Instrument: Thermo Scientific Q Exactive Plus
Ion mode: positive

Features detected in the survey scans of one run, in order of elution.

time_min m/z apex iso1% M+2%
12.91 526.357 1.2e6 32 -
12.91 159.969 1.0e6 - -
12.91 434.321 7.0e5 52 -
12.91 334.141 6.8e5 - -
12.92 762.556 5.8e5 35 -
12.92 328.915 4.9e5 - -
12.92 806.582 4.8e5 44 -
12.93 227.200 2.1e6 14 -
12.93 223.988 1.0e6 - -
12.93 370.237 8.0e5 - -
12.93 472.341 4.3e5 - -
12.95 171.180 6.5e5 - -
12.96 385.342 3.3e6 - -
12.96 316.321 1.7e6 19 -
12.96 193.175 1.4e6 - -
12.96 200.995 1.2e6 - -
12.96 284.294 1.0e6 - -
12.96 688.483 8.5e5 34 -
12.96 346.331 5.5e5 - -
12.96 718.529 4.8e5 37 -
12.97 424.341 3.6e6 29 -
12.97 326.175 1.7e6 22 -
12.99 144.982 4.1e6 - -
12.99 372.253 2.0e6 23 -
12.99 626.186 1.8e6 - -
12.99 205.017 1.5e6 - -
12.99 609.159 1.3e6 - -
12.99 138.995 1.2e6 - -
12.99 631.141 1.2e6 34 -
12.99 507.350 5.3e5 75 -
12.99 529.363 5.0e5 52 -
13.00 375.289 2.5e6 24 -
13.00 488.245 1.3e6 34 -
13.00 657.477 9.1e5 45 -
13.00 339.268 7.6e5 - -
13.00 382.087 7.1e5 - -
13.00 600.394 6.9e5 30 -
13.00 207.017 6.2e5 - -
13.00 679.459 5.4e5 35 -
13.00 247.129 4.7e5 - -
13.01 315.253 1.1e6 - -
13.01 540.373 8.1e5 28 -
13.01 337.235 8.1e5 - -
13.01 569.388 7.8e5 34 -
13.01 297.242 5.8e5 - -
13.01 485.337 5.5e5 48 -
13.01 463.324 5.0e5 37 -
13.03 419.351 2.0e6 28 -
13.03 401.341 1.4e6 - -
13.03 383.330 9.0e5 - -
13.03 614.410 5.7e5 30 -
13.04 286.310 2.2e6 21 -
13.04 416.355 1.2e6 29 -
13.04 526.321 1.0e6 28 -
13.04 390.336 4.9e5 - -
13.05 367.368 1.8e6 - -
13.05 462.342 7.5e5 - -
13.05 398.326 6.9e5 22 -
13.05 334.141 5.6e5 - -
13.05 617.434 5.2e5 67 -
13.06 328.190 3.6e6 22 -
13.06 498.326 3.2e6 24 -
13.06 314.305 1.9e6 20 -
13.06 184.985 1.1e6 - -
13.08 356.352 1.0e6 21 -
13.08 299.258 7.9e5 - -
13.08 331.190 6.8e5 - -
13.08 595.421 6.2e5 68 -
13.08 281.247 5.3e5 - -
13.09 411.358 2.8e6 28 -
13.09 322.259 1.2e6 - -
13.09 305.232 6.5e5 - -
13.10 807.573 3.9e6 - -
13.10 339.268 3.2e6 23 -
13.10 488.245 2.4e6 31 21
13.10 410.311 2.3e6 20 -
13.10 366.285 2.1e6 - -
13.10 410.326 2.0e6 26 -
13.10 454.337 1.3e6 22 -
13.10 444.368 1.3e6 22 -
13.10 284.295 1.3e6 22 -
13.10 551.394 9.8e5 56 -
13.10 529.271 7.6e5 32 93
13.10 498.363 7.6e5 34 -
13.10 573.407 7.4e5 51 -
13.10 199.169 7.4e5 - -
13.10 349.258 6.5e5 - -
13.10 328.321 6.2e5 - -
13.10 452.336 5.7e5 - -
13.10 247.129 5.3e5 - -
13.10 371.240 4.8e5 - -
13.12 408.310 2.4e6 - -
13.12 373.273 2.3e6 24 -
13.12 529.381 1.1e6 54 -
13.12 355.263 6.0e5 - -
13.12 644.457 4.3e5 42 -
13.13 424.342 9.5e5 - -
13.14 507.368 9.6e5 49 -
13.14 374.326 8.6e5 - -
13.16 354.285 3.8e6 17 -
13.16 600.431 2.6e6 30 8
13.16 394.277 1.6e6 25 -
13.16 672.488 1.2e6 37 -
13.16 485.355 1.1e6 47 -
13.16 399.358 9.1e5 - -
13.16 437.193 6.5e5 31 -
13.16 256.625 5.4e5 - -
13.16 306.243 4.5e5 - -
13.17 224.201 2.8e6 - -
13.17 463.342 1.1e6 49 -
13.17 602.410 4.7e5 55 -
13.18 401.289 3.0e6 26 -
13.18 603.334 9.3e5 - -
13.18 441.329 6.9e5 53 -
13.18 330.206 6.4e5 - -
13.20 297.232 3.8e6 20 -
13.20 332.331 1.1e6 26 -
13.20 584.399 1.1e6 38 -
13.20 328.321 5.0e5 20 -
13.21 383.330 2.9e6 26 -
13.21 311.167 8.8e5 - -
13.21 746.524 5.8e5 46 -
13.21 558.384 4.8e5 55 -
13.22 468.368 8.4e5 29 -
13.22 415.320 6.1e5 25 -
13.23 536.371 4.4e5 80 -
13.25 279.232 1.2e6 23 -
13.25 514.358 6.5e5 44 -
13.25 438.306 5.9e5 - -
13.25 658.437 4.9e5 40 -
13.26 401.289 1.9e6 - -
13.26 457.367 1.8e6 35 -
13.26 598.379 1.1e6 40 -
13.26 291.195 7.7e5 - -
13.26 276.159 7.3e5 - -
13.26 603.334 6.4e5 - -
13.26 439.357 6.4e5 - -
13.26 492.345 6.1e5 48 -
13.26 394.279 5.2e5 - -
13.27 332.222 9.1e5 - -
13.27 584.363 7.2e5 28 -
13.27 470.332 5.0e5 54 -
13.29 330.206 2.2e6 22 -
13.29 110.522 1.7e6 - -
13.29 598.415 5.5e5 27 -
13.30 732.546 3.1e6 44 13
13.30 454.292 2.2e6 22 -
13.30 556.403 8.3e5 30 -
13.30 386.326 7.4e5 - -
13.30 627.431 5.9e5 30 -
13.30 715.519 5.5e5 42 -
13.31 340.190 4.3e6 20 -
13.31 237.221 1.7e6 - -
13.31 512.378 1.6e6 27 -
13.31 368.188 1.2e6 - -
13.31 196.151 1.0e6 - -
13.31 624.442 5.4e5 62 -
13.33 556.368 3.0e6 29 5
13.34 468.352 2.5e6 26 -
13.34 410.311 8.0e5 - -
13.34 322.258 7.5e5 - -
13.34 496.339 7.0e5 29 -
13.34 602.429 5.9e5 69 -
13.34 454.337 4.7e5 - -
13.35 424.326 4.3e6 23 -
13.35 643.141 2.7e6 39 -
13.35 621.159 2.1e6 36 -
13.35 366.285 9.7e5 - -
13.35 429.282 8.0e5 - -
13.35 580.416 6.7e5 78 -
13.35 379.070 6.4e5 - -
13.37 380.300 3.0e6 22 -
13.37 363.274 9.0e5 - -
13.37 385.256 7.6e5 - -
13.37 336.274 7.5e5 - -
13.37 454.389 6.9e5 - -
13.37 329.268 5.5e5 - -
13.37 687.168 5.4e5 - -
13.38 358.368 1.6e6 23 -
13.38 343.224 1.4e6 23 -
13.38 400.342 9.1e5 - -
13.38 558.402 8.9e5 55 -
13.38 536.389 8.8e5 58 -
13.38 383.330 6.8e5 23 -
13.38 534.451 6.3e5 27 -
13.38 341.230 5.4e5 - -
13.38 319.248 5.3e5 - -
13.39 386.269 5.7e5 - -
13.39 297.242 5.3e5 21 -
13.41 431.311 2.8e6 22 -
13.41 413.373 5.1e5 - -
13.42 514.376 9.3e5 69 -
13.42 311.164 8.9e5 - -
13.42 471.339 5.5e5 47 -
13.43 570.384 2.9e6 31 5
13.43 449.327 1.2e6 43 -
13.43 492.363 1.0e6 54 -
13.45 282.279 2.3e6 19 -
13.45 336.543 2.2e6 45 -
13.45 427.314 1.9e6 44 -
